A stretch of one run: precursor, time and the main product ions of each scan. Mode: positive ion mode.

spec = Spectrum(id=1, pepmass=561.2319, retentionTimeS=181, peaks=[(167.074, 10), (213.046, 9), (231.059, 32), (249.072, 92), (337.111, 100), (338.117, 9), (387.141, 65), (388.143, 14), (389.156, 6), (527.170, 11)])

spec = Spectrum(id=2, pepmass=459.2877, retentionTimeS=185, peaks=[(87.048, 7), (89.062, 98), (133.088, 100), (134.092, 7), (149.063, 9), (177.117, 23), (181.054, 6), (235.092, 7), (246.138, 8), (249.118, 8)])

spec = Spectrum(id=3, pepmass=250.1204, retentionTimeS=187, peaks=[(128.065, 49), (129.072, 85), (131.088, 45), (141.073, 57), (144.060, 51), (157.068, 54), (159.084, 100), (170.076, 55), (203.074, 47), (204.081, 54)])

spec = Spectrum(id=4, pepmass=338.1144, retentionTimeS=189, peaks=[(86.099, 22), (105.035, 38), (120.082, 35), (151.079, 21), (166.086, 22), (179.007, 21), (181.057, 44), (232.079, 24), (244.024, 31), (338.113, 100)])

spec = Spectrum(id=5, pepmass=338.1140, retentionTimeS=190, peaks=[(105.036, 91), (111.084, 23), (179.006, 25), (197.016, 33), (215.029, 41), (226.013, 24), (232.073, 35), (234.089, 28), (244.024, 54), (338.117, 100)])

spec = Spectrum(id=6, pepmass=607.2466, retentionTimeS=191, peaks=[(265.112, 11), (267.161, 64), (291.126, 100), (292.132, 21), (337.110, 37), (365.142, 64), (366.147, 15), (445.192, 21), (605.231, 61), (607.246, 60)])

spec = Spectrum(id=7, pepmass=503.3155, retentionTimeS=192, peaks=[(87.045, 8), (89.062, 92), (105.036, 9), (133.089, 100), (177.116, 33), (251.132, 8), (261.114, 18), (265.143, 7), (267.163, 18), (277.075, 7)])

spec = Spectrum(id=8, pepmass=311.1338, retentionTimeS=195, peaks=[(105.035, 39), (149.063, 100), (151.042, 14), (167.075, 7), (181.052, 5), (211.083, 10), (219.084, 8), (237.096, 15), (245.053, 6), (309.177, 6)])

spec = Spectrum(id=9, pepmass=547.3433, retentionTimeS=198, peaks=[(89.062, 52), (133.088, 60), (177.115, 17), (233.081, 17), (283.154, 4), (285.137, 7), (307.159, 4), (319.112, 5), (337.111, 100), (338.114, 23)])

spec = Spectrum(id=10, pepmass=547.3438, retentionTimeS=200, peaks=[(181.053, 22), (233.083, 20), (267.162, 43), (301.106, 8), (301.139, 16), (305.138, 18), (307.157, 13), (319.109, 15), (337.112, 100), (338.116, 26)])

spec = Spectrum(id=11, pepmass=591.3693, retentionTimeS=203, peaks=[(87.047, 8), (89.062, 67), (133.088, 100), (134.093, 14), (177.116, 26), (247.089, 6), (267.161, 18), (275.093, 22), (337.114, 15), (365.140, 7)])

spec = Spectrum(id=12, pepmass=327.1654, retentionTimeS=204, peaks=[(131.051, 17), (133.066, 13), (135.083, 10), (137.062, 100), (163.080, 23), (203.063, 17), (229.079, 18), (247.091, 24), (283.127, 17), (301.138, 30)])

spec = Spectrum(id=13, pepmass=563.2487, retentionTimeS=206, peaks=[(245.075, 14), (247.100, 8), (263.086, 24), (267.164, 4), (301.102, 37), (302.106, 6), (319.113, 100), (320.116, 13), (337.113, 6), (563.250, 6)])

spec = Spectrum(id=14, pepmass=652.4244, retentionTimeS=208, peaks=[(89.062, 17), (133.089, 32), (134.093, 3), (177.116, 15), (221.144, 3), (307.156, 4), (337.112, 100), (338.114, 18), (635.396, 5), (652.425, 4)])

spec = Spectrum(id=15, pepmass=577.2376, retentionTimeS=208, peaks=[(167.074, 5), (261.114, 7), (263.132, 4), (265.145, 8), (267.163, 21), (307.156, 5), (337.112, 29), (338.115, 5), (365.143, 13), (577.237, 100)])

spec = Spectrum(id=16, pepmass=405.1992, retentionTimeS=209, peaks=[(105.036, 16), (149.063, 25), (163.080, 16), (167.074, 100), (168.074, 8), (181.092, 11), (193.091, 10), (233.083, 11), (285.069, 9), (405.205, 11)])

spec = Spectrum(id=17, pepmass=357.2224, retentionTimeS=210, peaks=[(105.035, 83), (115.041, 21), (123.119, 31), (143.097, 48), (145.053, 27), (159.069, 57), (163.079, 100), (202.112, 57), (216.128, 87), (245.076, 25)])

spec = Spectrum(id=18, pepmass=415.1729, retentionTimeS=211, peaks=[(189.047, 4), (209.053, 5), (227.064, 29), (228.068, 3), (245.075, 87), (246.078, 9), (263.086, 100), (264.090, 10), (281.097, 6), (415.175, 6)])

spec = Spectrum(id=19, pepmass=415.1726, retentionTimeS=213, peaks=[(189.048, 4), (209.054, 7), (227.065, 32), (228.069, 3), (245.075, 100), (246.078, 10), (263.086, 100), (264.091, 11), (281.096, 6), (415.171, 7)])

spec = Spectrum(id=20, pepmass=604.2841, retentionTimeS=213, peaks=[(227.064, 8), (245.075, 28), (246.079, 3), (263.086, 74), (264.090, 6), (281.097, 5), (415.173, 100), (416.176, 20), (417.178, 4), (433.183, 6)])

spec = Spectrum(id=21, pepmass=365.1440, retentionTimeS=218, peaks=[(105.035, 8), (123.084, 8), (163.077, 7), (167.074, 6), (243.106, 6), (257.112, 6), (309.169, 6), (349.207, 6), (363.201, 11), (365.144, 100)])

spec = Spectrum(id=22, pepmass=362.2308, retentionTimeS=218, peaks=[(99.046, 5), (105.036, 94), (106.039, 7), (149.065, 4), (163.079, 100), (164.082, 16), (167.073, 5), (181.057, 5), (215.027, 4), (267.063, 4)])

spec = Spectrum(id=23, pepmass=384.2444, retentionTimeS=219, peaks=[(73.031, 38), (80.055, 15), (87.047, 10), (89.062, 100), (102.071, 28), (124.084, 11), (133.088, 73), (135.084, 8), (149.063, 12), (177.115, 25)])

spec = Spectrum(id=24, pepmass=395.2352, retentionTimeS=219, peaks=[(73.030, 22), (80.057, 13), (89.062, 100), (102.069, 9), (105.034, 13), (133.089, 89), (177.116, 33), (215.027, 8), (221.145, 7), (393.196, 21)])

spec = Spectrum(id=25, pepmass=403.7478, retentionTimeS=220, peaks=[(89.062, 100), (105.037, 40), (133.090, 99), (149.062, 40), (177.118, 64), (218.106, 33), (233.074, 32), (251.085, 42), (277.101, 39), (381.204, 42)])

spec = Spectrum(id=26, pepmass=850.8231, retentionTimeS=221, peaks=[(136.079, 58), (169.138, 69), (183.153, 67), (197.134, 63), (199.185, 68), (280.172, 81), (522.809, 100), (523.312, 56), (729.424, 57), (763.425, 76)])

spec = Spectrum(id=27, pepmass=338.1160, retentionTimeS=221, peaks=[(105.036, 100), (106.040, 26), (163.032, 27), (197.017, 57), (215.028, 85), (230.076, 73), (231.078, 27), (267.060, 38), (285.072, 57), (286.076, 24)])

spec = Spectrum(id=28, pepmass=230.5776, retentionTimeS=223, peaks=[(77.041, 6), (95.052, 11), (105.037, 100), (106.040, 11), (149.064, 58), (150.067, 9), (160.995, 9), (179.006, 21), (197.018, 34), (215.028, 56)])

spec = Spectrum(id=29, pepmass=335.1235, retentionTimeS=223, peaks=[(105.036, 90), (149.064, 20), (163.032, 21), (179.006, 22), (181.043, 17), (197.017, 39), (215.028, 61), (230.076, 100), (267.061, 35), (285.072, 52)])

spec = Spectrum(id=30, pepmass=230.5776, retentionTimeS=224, peaks=[(77.041, 7), (95.052, 12), (105.037, 100), (106.040, 10), (149.064, 47), (150.067, 8), (160.995, 11), (179.006, 25), (197.017, 42), (215.028, 65)])

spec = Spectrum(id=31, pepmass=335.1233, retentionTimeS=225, peaks=[(105.036, 100), (149.063, 26), (163.032, 24), (179.006, 24), (181.043, 16), (197.017, 42), (215.028, 68), (230.076, 100), (267.061, 34), (285.071, 54)])

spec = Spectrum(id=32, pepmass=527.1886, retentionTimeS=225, peaks=[(140.050, 3), (153.059, 8), (155.074, 3), (181.054, 100), (182.057, 11), (185.085, 27), (186.088, 3), (199.065, 4), (325.100, 6), (343.110, 3)])

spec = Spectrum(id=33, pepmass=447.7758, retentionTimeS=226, peaks=[(89.062, 95), (133.089, 100), (149.064, 36), (177.116, 55), (233.083, 99), (234.086, 56), (235.089, 53), (251.086, 25), (277.103, 24), (425.232, 20)])

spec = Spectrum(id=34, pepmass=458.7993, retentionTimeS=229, peaks=[(80.058, 13), (89.062, 95), (102.070, 19), (124.084, 17), (133.089, 100), (149.064, 13), (177.117, 43), (233.083, 52), (247.063, 19), (251.166, 32)])

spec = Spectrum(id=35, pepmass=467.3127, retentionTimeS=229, peaks=[(89.062, 85), (105.036, 26), (133.089, 100), (144.081, 21), (177.116, 50), (233.083, 30), (261.113, 34), (277.102, 24), (283.034, 27), (465.257, 21)])

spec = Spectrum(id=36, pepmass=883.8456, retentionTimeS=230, peaks=[(136.079, 62), (169.137, 65), (183.153, 65), (205.123, 88), (280.172, 87), (572.343, 100), (572.844, 63), (589.335, 67), (729.419, 70), (862.496, 84)])

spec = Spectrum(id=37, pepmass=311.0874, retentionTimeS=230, peaks=[(92.051, 16), (108.047, 31), (154.064, 10), (155.072, 8), (156.015, 42), (156.080, 100), (173.061, 7), (218.028, 8), (245.109, 12), (311.087, 20)])

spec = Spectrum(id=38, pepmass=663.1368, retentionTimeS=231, peaks=[(86.099, 84), (110.074, 57), (136.079, 100), (169.137, 64), (183.154, 68), (199.183, 81), (205.124, 76), (227.182, 65), (280.171, 53), (448.241, 45)])

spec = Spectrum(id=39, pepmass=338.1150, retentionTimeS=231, peaks=[(105.035, 19), (106.038, 8), (160.996, 8), (179.006, 23), (197.017, 55), (215.027, 100), (230.076, 7), (267.061, 19), (285.074, 20), (338.112, 9)])

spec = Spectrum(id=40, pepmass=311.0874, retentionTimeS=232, peaks=[(92.052, 22), (108.047, 39), (154.065, 12), (155.072, 9), (156.015, 40), (156.080, 100), (173.062, 8), (218.028, 8), (245.109, 12), (311.088, 17)])

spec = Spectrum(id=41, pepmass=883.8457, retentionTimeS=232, peaks=[(136.078, 68), (169.138, 83), (183.153, 69), (199.185, 70), (205.122, 89), (227.180, 87), (230.119, 68), (280.172, 100), (572.342, 86), (862.497, 72)])

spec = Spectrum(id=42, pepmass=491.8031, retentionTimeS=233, peaks=[(89.062, 100), (133.088, 100), (149.064, 30), (177.116, 62), (197.015, 25), (215.028, 49), (221.143, 26), (267.056, 33), (281.177, 27), (285.070, 81)])

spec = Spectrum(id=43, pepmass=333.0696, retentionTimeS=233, peaks=[(105.036, 30), (149.063, 100), (150.067, 13), (179.006, 3), (181.052, 3), (197.015, 5), (215.027, 10), (230.075, 3), (267.061, 3), (285.071, 5)])

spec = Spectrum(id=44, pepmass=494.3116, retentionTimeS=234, peaks=[(73.031, 27), (89.063, 100), (102.069, 25), (133.089, 93), (177.116, 28), (197.017, 24), (215.025, 32), (267.061, 58), (285.071, 85), (303.037, 44)])

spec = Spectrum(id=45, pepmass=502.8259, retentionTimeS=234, peaks=[(80.057, 14), (89.062, 66), (102.070, 22), (124.085, 19), (133.089, 100), (177.117, 38), (267.061, 16), (285.069, 27), (295.054, 17), (313.069, 19)])

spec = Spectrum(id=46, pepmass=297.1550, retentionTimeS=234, peaks=[(105.036, 19), (149.063, 9), (160.995, 13), (179.006, 39), (197.017, 62), (198.019, 8), (211.078, 12), (215.028, 100), (216.031, 8), (295.159, 13)])

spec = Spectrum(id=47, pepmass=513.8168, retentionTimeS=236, peaks=[(73.031, 34), (80.057, 22), (89.062, 79), (102.070, 34), (124.085, 26), (133.089, 100), (155.104, 23), (177.117, 44), (233.084, 34), (305.142, 47)])

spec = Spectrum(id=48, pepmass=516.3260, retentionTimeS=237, peaks=[(80.058, 17), (87.046, 17), (89.062, 100), (102.070, 31), (124.084, 26), (133.089, 95), (177.117, 32), (233.082, 19), (305.143, 86), (307.156, 16)])

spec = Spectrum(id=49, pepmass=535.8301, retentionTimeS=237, peaks=[(87.047, 9), (89.062, 77), (102.071, 9), (124.083, 12), (133.089, 100), (144.080, 31), (166.095, 10), (177.116, 55), (188.108, 9), (221.143, 17)])

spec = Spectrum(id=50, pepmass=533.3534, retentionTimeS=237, peaks=[(89.062, 93), (102.069, 14), (124.083, 15), (133.089, 100), (144.080, 17), (166.093, 14), (177.117, 63), (221.141, 15), (233.082, 11), (325.137, 11)])

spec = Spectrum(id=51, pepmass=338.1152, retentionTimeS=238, peaks=[(105.036, 46), (149.063, 16), (179.005, 57), (197.014, 36), (215.027, 100), (215.135, 20), (267.062, 16), (285.070, 26), (336.189, 19), (338.116, 62)])

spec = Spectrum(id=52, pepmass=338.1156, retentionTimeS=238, peaks=[(105.036, 93), (149.062, 34), (179.005, 26), (197.017, 65), (215.028, 100), (275.070, 47), (285.073, 55), (297.051, 27), (336.193, 35), (338.113, 76)])

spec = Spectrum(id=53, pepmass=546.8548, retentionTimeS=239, peaks=[(89.062, 18), (102.070, 5), (124.084, 6), (133.089, 25), (155.103, 3), (177.116, 10), (233.084, 16), (337.113, 100), (338.116, 20), (545.298, 5)])

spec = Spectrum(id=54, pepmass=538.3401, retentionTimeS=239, peaks=[(80.057, 18), (87.047, 12), (89.062, 84), (102.070, 33), (124.084, 20), (133.089, 100), (177.115, 26), (325.133, 36), (337.110, 19), (535.302, 16)])

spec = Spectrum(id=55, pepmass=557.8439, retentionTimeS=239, peaks=[(89.062, 76), (102.070, 14), (124.084, 15), (133.089, 100), (144.080, 33), (166.094, 22), (177.116, 61), (221.143, 19), (259.091, 22), (277.104, 32)])

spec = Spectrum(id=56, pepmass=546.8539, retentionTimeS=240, peaks=[(89.062, 8), (133.090, 11), (177.117, 4), (233.084, 18), (234.088, 2), (335.190, 2), (337.113, 100), (338.115, 20), (339.117, 5)])

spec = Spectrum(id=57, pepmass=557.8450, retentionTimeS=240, peaks=[(89.062, 96), (102.070, 17), (124.083, 20), (133.089, 100), (144.080, 11), (155.104, 10), (177.115, 45), (221.144, 15), (259.088, 13), (277.102, 17)])

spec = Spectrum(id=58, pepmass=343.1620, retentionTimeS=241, peaks=[(105.036, 100), (106.041, 7), (141.092, 3), (149.062, 4), (163.079, 98), (164.084, 11), (181.054, 4), (197.019, 3), (215.028, 6), (261.106, 3)])

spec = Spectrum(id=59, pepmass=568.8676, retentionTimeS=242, peaks=[(89.062, 57), (102.071, 14), (124.084, 11), (133.089, 100), (144.080, 12), (155.104, 11), (177.117, 38), (221.144, 9), (337.115, 12), (567.311, 18)])

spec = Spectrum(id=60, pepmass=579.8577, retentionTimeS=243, peaks=[(87.046, 10), (89.062, 49), (102.071, 11), (124.084, 13), (133.089, 100), (144.081, 16), (177.116, 35), (267.161, 20), (337.110, 15), (367.150, 11)])

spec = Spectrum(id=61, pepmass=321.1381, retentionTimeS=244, peaks=[(105.035, 11), (109.068, 4), (121.105, 3), (123.048, 4), (179.007, 4), (197.016, 4), (215.027, 3), (285.069, 3), (305.180, 4), (321.138, 100)])

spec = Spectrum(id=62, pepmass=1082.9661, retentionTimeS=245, peaks=[(426.249, 70), (485.253, 98), (572.349, 77), (598.339, 77), (701.403, 66), (711.426, 62), (784.967, 77), (785.470, 87), (839.477, 63), (862.508, 100)])

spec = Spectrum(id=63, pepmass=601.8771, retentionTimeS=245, peaks=[(87.047, 13), (89.063, 75), (102.070, 22), (124.085, 20), (133.091, 100), (155.106, 14), (177.117, 31), (365.148, 11), (407.069, 38), (409.071, 13)])

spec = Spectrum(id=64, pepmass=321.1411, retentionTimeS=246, peaks=[(105.038, 56), (123.083, 79), (133.107, 31), (215.033, 50), (233.086, 61), (285.074, 36), (291.168, 26), (305.192, 35), (319.122, 67), (321.143, 100)])

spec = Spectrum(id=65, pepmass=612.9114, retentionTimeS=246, peaks=[(80.061, 17), (89.065, 92), (102.073, 21), (124.088, 19), (133.093, 100), (155.109, 16), (177.122, 57), (221.149, 15), (337.122, 15), (611.360, 22)])

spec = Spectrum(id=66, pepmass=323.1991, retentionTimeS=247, peaks=[(105.038, 6), (123.048, 5), (145.071, 6), (149.065, 10), (163.081, 7), (197.023, 12), (215.033, 18), (321.153, 8), (321.186, 14), (323.202, 100)])

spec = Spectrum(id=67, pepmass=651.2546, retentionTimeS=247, peaks=[(337.122, 100), (338.125, 18), (339.126, 3), (648.396, 40), (648.898, 25), (649.398, 9)])

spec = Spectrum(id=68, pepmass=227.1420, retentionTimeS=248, peaks=[(79.060, 20), (93.076, 26), (95.055, 15), (95.091, 23), (105.041, 100), (107.093, 11), (135.125, 19), (145.111, 16), (149.069, 78), (163.124, 26)])

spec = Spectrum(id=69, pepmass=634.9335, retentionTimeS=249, peaks=[(89.065, 52), (124.088, 24), (133.094, 100), (155.110, 15), (177.124, 39), (319.173, 16), (337.124, 32), (407.230, 13), (557.258, 27), (633.372, 22)])

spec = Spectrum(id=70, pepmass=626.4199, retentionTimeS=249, peaks=[(89.066, 19), (102.074, 9), (124.088, 9), (133.094, 32), (149.069, 12), (415.186, 10), (541.043, 13), (623.070, 100), (623.370, 11), (624.069, 33)])

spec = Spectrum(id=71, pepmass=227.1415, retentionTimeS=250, peaks=[(93.075, 18), (95.055, 27), (95.091, 17), (105.040, 100), (105.076, 10), (135.125, 20), (145.111, 13), (149.069, 83), (150.072, 13), (163.123, 10)])

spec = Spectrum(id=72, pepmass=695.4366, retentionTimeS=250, peaks=[(169.107, 49), (199.120, 32), (226.132, 93), (227.117, 93), (268.182, 100), (340.208, 39), (367.256, 94), (480.346, 57), (489.269, 56), (676.479, 43)])

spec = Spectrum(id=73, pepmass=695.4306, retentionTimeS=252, peaks=[(89.063, 15), (133.093, 28), (226.133, 27), (227.116, 21), (268.181, 18), (351.235, 15), (480.345, 14), (692.428, 100), (692.928, 52), (693.430, 31)])

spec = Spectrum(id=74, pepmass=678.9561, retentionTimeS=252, peaks=[(89.066, 5), (133.093, 10), (337.123, 47), (338.127, 11), (363.197, 4), (365.156, 100), (365.213, 5), (366.159, 18), (367.161, 3), (367.229, 4)])

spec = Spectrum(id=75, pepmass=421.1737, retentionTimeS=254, peaks=[(149.067, 16), (197.022, 24), (215.033, 51), (221.118, 16), (229.087, 21), (247.097, 100), (265.109, 41), (267.067, 20), (285.079, 39), (421.175, 28)])

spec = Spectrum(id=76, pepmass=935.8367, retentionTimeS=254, peaks=[(157.141, 34), (218.124, 36), (226.128, 77), (323.187, 42), (354.194, 92), (414.255, 100), (453.268, 34), (613.368, 39), (889.564, 61), (890.068, 67)])

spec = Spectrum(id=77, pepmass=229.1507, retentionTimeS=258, peaks=[(95.052, 13), (105.038, 100), (105.073, 14), (106.045, 9), (123.121, 9), (149.065, 94), (150.071, 9), (171.142, 13), (197.020, 14), (215.031, 17)])

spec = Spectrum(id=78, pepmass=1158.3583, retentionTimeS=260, peaks=[(199.187, 63), (227.182, 100), (340.270, 33), (711.425, 37), (784.966, 51), (785.471, 40), (862.505, 46), (1143.686, 81), (1144.693, 47), (1158.356, 52)])

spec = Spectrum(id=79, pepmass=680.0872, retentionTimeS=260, peaks=[(129.106, 8), (226.127, 8), (335.192, 12), (337.115, 45), (338.117, 11), (351.224, 10), (357.257, 9), (365.147, 100), (366.151, 21), (367.157, 6)])

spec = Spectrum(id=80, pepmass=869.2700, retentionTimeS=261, peaks=[(136.079, 59), (169.139, 58), (183.155, 76), (199.186, 78), (205.124, 96), (211.150, 53), (227.182, 100), (280.173, 82), (572.346, 57), (862.508, 52)])

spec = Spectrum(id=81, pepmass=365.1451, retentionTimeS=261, peaks=[(99.047, 7), (105.035, 26), (147.047, 6), (149.062, 14), (197.016, 14), (215.028, 19), (285.076, 11), (363.188, 18), (363.227, 14), (365.146, 100)])

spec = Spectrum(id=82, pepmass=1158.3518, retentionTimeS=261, peaks=[(199.186, 73), (227.182, 100), (711.422, 37), (784.965, 56), (785.469, 45), (862.501, 51), (953.063, 33), (1143.682, 76), (1144.682, 46), (1158.352, 50)])

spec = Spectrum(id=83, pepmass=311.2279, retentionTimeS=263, peaks=[(95.087, 6), (105.035, 46), (107.088, 6), (119.089, 7), (123.083, 4), (125.064, 7), (147.121, 5), (149.063, 100), (149.100, 10), (215.028, 6)])

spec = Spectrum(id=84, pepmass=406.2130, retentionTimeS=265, peaks=[(95.051, 16), (105.071, 12), (107.089, 23), (131.088, 87), (149.061, 18), (149.099, 100), (150.103, 11), (199.101, 11), (227.132, 26), (245.142, 17)])

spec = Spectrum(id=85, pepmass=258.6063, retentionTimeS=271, peaks=[(95.051, 6), (105.035, 100), (106.039, 9), (160.994, 9), (163.077, 32), (164.081, 5), (179.004, 21), (197.015, 37), (215.025, 57), (216.029, 5)])

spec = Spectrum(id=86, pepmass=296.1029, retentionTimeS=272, peaks=[(95.053, 5), (105.035, 100), (119.083, 5), (149.063, 10), (160.994, 7), (163.077, 57), (179.004, 20), (197.016, 38), (215.025, 57), (233.034, 6)])

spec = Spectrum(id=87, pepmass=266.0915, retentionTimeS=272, peaks=[(105.035, 100), (130.981, 12), (148.992, 14), (150.986, 70), (163.078, 13), (168.996, 38), (191.017, 8), (209.028, 33), (212.988, 17), (253.019, 21)])

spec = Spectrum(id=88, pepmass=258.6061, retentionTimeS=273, peaks=[(95.050, 5), (105.035, 100), (106.039, 10), (160.993, 11), (163.078, 33), (164.081, 5), (179.003, 23), (197.014, 46), (215.025, 68), (216.029, 6)])

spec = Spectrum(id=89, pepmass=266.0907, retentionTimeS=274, peaks=[(95.051, 10), (105.035, 100), (148.992, 16), (150.986, 57), (163.076, 10), (168.997, 35), (191.018, 9), (209.028, 30), (212.987, 13), (253.018, 25)])

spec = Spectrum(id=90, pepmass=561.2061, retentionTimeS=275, peaks=[(179.004, 11), (197.014, 16), (215.024, 32), (255.057, 9), (295.088, 27), (313.099, 41), (323.083, 100), (324.088, 12), (341.094, 73), (342.097, 13)])

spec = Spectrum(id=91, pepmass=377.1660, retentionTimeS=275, peaks=[(105.035, 32), (160.993, 9), (179.004, 23), (197.014, 36), (197.085, 15), (209.071, 12), (215.025, 57), (258.105, 100), (295.088, 25), (313.099, 26)])

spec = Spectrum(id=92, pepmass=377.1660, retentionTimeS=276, peaks=[(105.035, 23), (160.993, 11), (179.004, 24), (197.014, 43), (197.086, 20), (209.070, 13), (215.025, 73), (258.104, 100), (295.088, 46), (313.099, 27)])

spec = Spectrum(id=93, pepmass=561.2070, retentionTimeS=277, peaks=[(179.003, 11), (197.014, 20), (215.025, 34), (261.113, 10), (295.087, 39), (313.099, 55), (323.084, 100), (324.087, 15), (341.095, 82), (342.097, 13)])

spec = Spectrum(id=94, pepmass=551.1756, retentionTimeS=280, peaks=[(163.077, 29), (179.001, 15), (197.014, 26), (215.025, 46), (295.088, 66), (313.099, 100), (331.064, 86), (332.069, 18), (333.063, 27), (515.199, 13)])

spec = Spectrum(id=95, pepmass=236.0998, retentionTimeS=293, peaks=[(77.039, 8), (95.050, 11), (105.034, 100), (163.076, 19), (171.035, 9), (189.044, 18), (201.045, 6), (207.054, 8), (209.055, 5), (227.061, 21)])

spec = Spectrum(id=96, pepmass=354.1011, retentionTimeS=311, peaks=[(95.085, 32), (105.033, 91), (121.026, 35), (149.062, 38), (197.012, 62), (215.019, 100), (229.038, 31), (351.211, 36), (352.209, 42), (354.098, 63)])

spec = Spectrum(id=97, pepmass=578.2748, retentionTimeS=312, peaks=[(201.126, 24), (261.108, 66), (261.146, 11), (262.111, 15), (321.168, 10), (337.103, 100), (338.105, 25), (365.132, 23), (366.139, 10), (523.214, 18)])

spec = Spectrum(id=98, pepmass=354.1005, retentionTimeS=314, peaks=[(105.033, 100), (121.028, 24), (121.064, 13), (149.060, 42), (197.010, 31), (215.023, 39), (231.012, 16), (285.064, 17), (351.221, 13), (354.102, 80)])

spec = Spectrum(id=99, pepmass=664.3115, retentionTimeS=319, peaks=[(95.049, 14), (169.099, 43), (185.130, 16), (227.141, 100), (287.161, 38), (337.102, 20), (353.097, 18), (489.206, 24), (549.226, 36), (609.247, 66)])

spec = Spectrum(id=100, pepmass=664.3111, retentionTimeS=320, peaks=[(95.049, 16), (169.099, 46), (185.132, 14), (227.141, 100), (287.162, 35), (337.102, 15), (347.181, 16), (489.203, 19), (549.226, 33), (609.247, 61)])

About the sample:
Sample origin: Homo sapiens
Acquired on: maXis
Preparation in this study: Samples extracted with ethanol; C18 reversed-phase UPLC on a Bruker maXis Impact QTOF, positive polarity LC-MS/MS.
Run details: clinical group: healthy late preterm infant; method: C18 RP-UPLC maXis Impact positive mode; material: oral cavity swab
